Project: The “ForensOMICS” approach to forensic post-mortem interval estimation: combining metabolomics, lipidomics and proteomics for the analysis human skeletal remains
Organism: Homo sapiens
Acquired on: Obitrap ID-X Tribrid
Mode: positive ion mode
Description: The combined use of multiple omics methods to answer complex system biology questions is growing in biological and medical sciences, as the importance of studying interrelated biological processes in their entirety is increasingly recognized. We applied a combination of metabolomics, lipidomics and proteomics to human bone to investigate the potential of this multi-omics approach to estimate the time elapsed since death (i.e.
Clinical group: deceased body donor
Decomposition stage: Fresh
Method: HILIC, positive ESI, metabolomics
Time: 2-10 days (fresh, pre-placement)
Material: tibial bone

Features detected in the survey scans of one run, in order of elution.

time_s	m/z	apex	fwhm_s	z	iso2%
156	168.101	7.3e4	3	-	-
156	137.070	7.2e4	16	-	-
156	425.275	6.6e4	3	-	-
156	325.200	6.3e4	4	-	-
156	329.231	5.7e4	4	-	-
157	227.138	4.1e5	4	-	-
157	415.254	4.1e5	4	-	-
157	430.388	3.9e5	3	-	-
157	211.143	3.9e5	2	-	-
157	256.165	3.5e5	3	-	-
157	333.205	3.4e5	4	-	-
157	312.191	3.1e5	3	-	-
157	227.102	3.1e5	3	-	-
157	146.980	2.8e5	3	-	-
157	369.226	2.6e5	5	-	-
157	315.202	2.4e5	3	-	-
157	300.154	2.3e5	3	-	-
157	385.208	2.2e5	3	-	-
157	128.070	2.2e5	3	-	-
157	268.128	2.0e5	3	-	-
157	232.153	1.9e5	2	-	-
157	450.320	1.8e5	3	-	-
157	187.143	1.8e5	3	-	-
157	342.201	1.6e5	3	-	-
157	282.144	1.5e5	5	-	-
157	230.149	1.5e5	3	-	-
157	500.306	1.5e5	3	-	-
157	270.180	1.4e5	4	-	-
157	341.181	1.3e5	5	-	-
157	329.217	1.3e5	3	-	-
157	364.269	1.3e5	2	-	-
157	244.128	1.3e5	3	-	-
157	211.107	1.2e5	5	-	-
157	100.075	1.2e5	3	-	-
157	253.154	1.2e5	4	-	-
157	229.154	1.1e5	7	-	-
157	200.127	1.1e5	3	-	-
157	387.237	1.1e5	3	-	-
157	121.966	1.0e5	6	-	-
157	397.244	1.0e5	3	-	-
157	267.094	1.0e5	6	-	-
157	296.159	1.0e5	5	-	-
157	142.086	1.0e5	6	-	-
157	341.217	9.8e4	4	-	-
157	266.147	9.6e4	3	-	-
157	169.097	9.6e4	3	-	-
157	474.289	9.4e4	6	-	-
157	229.117	9.4e4	4	-	-
157	353.181	8.8e4	3	-	-
157	375.216	8.8e4	4	-	-
157	399.223	8.6e4	5	-	-
157	402.233	8.6e4	2	-	-
157	378.165	8.6e4	3	-	-
157	103.955	8.4e4	5	-	-
157	314.170	8.0e4	4	-	-
157	315.193	7.7e4	2	-	-
157	423.221	7.7e4	6	-	-
157	125.070	7.6e4	9	-	-
157	120.080	7.6e4	5	-	-
157	114.054	7.4e4	3	-	-
157	758.567	7.3e4	3	-	-
157	112.075	7.3e4	12	-	-
157	378.200	7.1e4	3	-	-
157	210.112	6.9e4	3	-	-
157	181.096	6.1e4	5	-	-
157	383.205	5.8e4	8	-	-
157	340.222	5.8e4	4	-	-
158	306.242	3.6e5	4	-	-
158	272.257	3.1e5	3	-	-
158	243.133	2.1e5	8	-	-
158	173.459	2.0e5	3	-	-
158	172.096	1.9e5	4	-	-
158	357.347	1.9e5	2	-	-
158	401.238	1.8e5	4	-	-
158	241.117	1.7e5	5	-	-
158	409.219	1.7e5	5	-	-
158	152.070	1.5e5	5	-	-
158	271.237	1.3e5	3	-	-
158	366.163	1.2e5	5	-	-
158	177.102	1.2e5	3	-	-
158	383.228	1.2e5	6	-	-
158	156.101	1.1e5	6	-	-
158	139.086	1.1e5	11	-	-
158	242.113	1.1e5	4	-	-
158	254.113	1.1e5	6	-	-
158	185.128	9.9e4	4	-	-
158	215.138	9.5e4	9	-	-
158	260.123	9.3e4	2	-	-
158	201.123	9.3e4	4	-	-
158	266.111	9.2e4	2	-	-
158	209.128	8.9e4	6	-	-
158	364.185	8.7e4	8	-	-
158	130.086	8.3e4	4	-	-
158	199.143	8.2e4	6	-	-
158	428.372	7.8e4	2	-	-
158	415.218	7.1e4	4	-	-
158	453.208	6.4e4	3	-	-
158	383.192	6.0e4	5	-	-
158	110.060	6.0e4	3	-	-
158	437.235	3.7e5	5	-	-
158	141.065	2.0e5	3	-	-
158	553.117	1.5e5	3	-	-
158	173.128	1.5e5	4	-	-
158	111.055	1.3e5	4	-	-
158	371.192	1.3e5	4	-	-
158	400.254	1.0e5	3	-	-
158	155.081	9.9e4	4	-	-
159	256.174	3.8e5	3	-	-
159	284.206	2.3e5	4	-	-
159	256.128	1.7e5	5	-	-
159	308.121	1.6e5	4	-	-
159	259.128	1.2e5	3	-	-
159	233.078	1.2e5	4	-	-
159	337.184	1.0e5	4	-	-
159	494.111	9.1e4	3	-	-
159	174.112	7.4e4	8	-	-
159	409.184	6.9e4	3	-	-
159	107.070	6.6e4	6	-	-
159	115.086	2.1e5	4	-	-
159	379.248	2.1e5	4	2	-
159	171.112	1.1e5	6	-	-
159	157.097	1.0e5	5	-	-
159	167.081	8.3e4	8	-	-
160	146.059	3.8e5	4	-	-
160	290.268	3.8e5	3	-	-
160	872.539	3.0e5	5	-	-
160	294.105	2.9e5	4	-	-
160	370.735	2.6e5	2	-	-
160	298.175	2.6e5	5	-	-
160	581.148	2.6e5	4	-	-
160	316.186	2.5e5	5	-	-
160	481.260	2.2e5	6	-	-
160	583.146	2.2e5	3	-	-
160	173.461	2.2e5	12	-	-
160	392.748	2.1e5	4	-	-
160	296.103	2.0e5	3	-	-
160	414.761	1.9e5	5	-	-
160	129.102	1.8e5	4	-	-
160	166.086	1.7e5	6	-	-
160	338.168	1.6e5	5	-	-
160	301.186	1.6e5	6	-	-
160	602.440	1.6e5	8	-	-
160	728.585	1.5e5	6	-	-
160	843.579	1.4e5	9	-	-
160	593.086	1.3e5	6	-	-
160	256.190	1.2e5	4	-	-
160	563.735	1.2e5	6	-	-
160	357.176	1.2e5	5	-	-
160	566.362	1.0e5	4	-	-
160	902.124	9.6e4	9	-	-
160	230.247	9.5e4	2	-	-
160	297.154	9.5e4	6	-	-
160	324.216	9.2e4	9	-	-
160	778.545	8.9e4	11	-	-
160	323.169	8.8e4	5	-	-
160	656.529	8.4e4	18	-	-
160	621.768	8.3e4	4	-	-
160	328.149	8.3e4	3	-	-
160	141.102	7.8e4	4	-	-
160	326.170	7.6e4	6	-	-
160	174.131	7.1e4	3	-	-
160	562.342	6.8e4	6	-	-
160	279.144	6.4e4	4	-	-
160	236.163	6.1e4	3	-	-
160	274.273	2.8e5	4	-	-
160	186.075	1.9e5	4	-	-
160	175.107	8.4e4	5	-	-
160	429.212	6.4e4	3	-	-
160	351.163	6.4e4	2	-	-
160	300.216	6.3e4	5	-	-
161	280.226	1.5e5	2	-	-
161	301.284	1.2e5	2	-	-
161	311.168	8.5e4	4	-	-
161	379.158	7.5e4	4	-	-
161	226.118	7.3e4	6	-	-
161	560.326	6.4e4	4	-	-
162	242.149	3.0e5	4	-	-
162	916.565	2.1e5	4	1	-
162	132.101	2.1e5	4	-	-
162	265.115	1.7e5	4	-	-
162	287.207	1.2e5	4	-	-
162	424.218	9.6e4	4	-	-
162	191.081	9.5e4	4	-	-
162	516.300	7.2e4	3	-	-
162	655.078	6.5e4	5	-	-
162	324.115	5.9e4	3	-	-
162	339.202	5.6e4	8	-	-
162	159.076	1.6e5	3	-	-
162	506.257	7.9e4	2	-	-
163	252.131	2.4e5	8	-	-
163	505.890	1.8e5	11	-	-
163	278.147	1.7e5	4	-	-
163	960.591	1.7e5	3	1	-
163	211.068	1.6e5	2	-	-
163	298.139	1.6e5	9	-	-
163	182.190	1.5e5	3	-	-
163	622.102	1.4e5	7	-	-
163	183.112	1.2e5	10	-	-
163	257.221	1.2e5	4	-	-
163	189.052	1.1e5	3	-	-
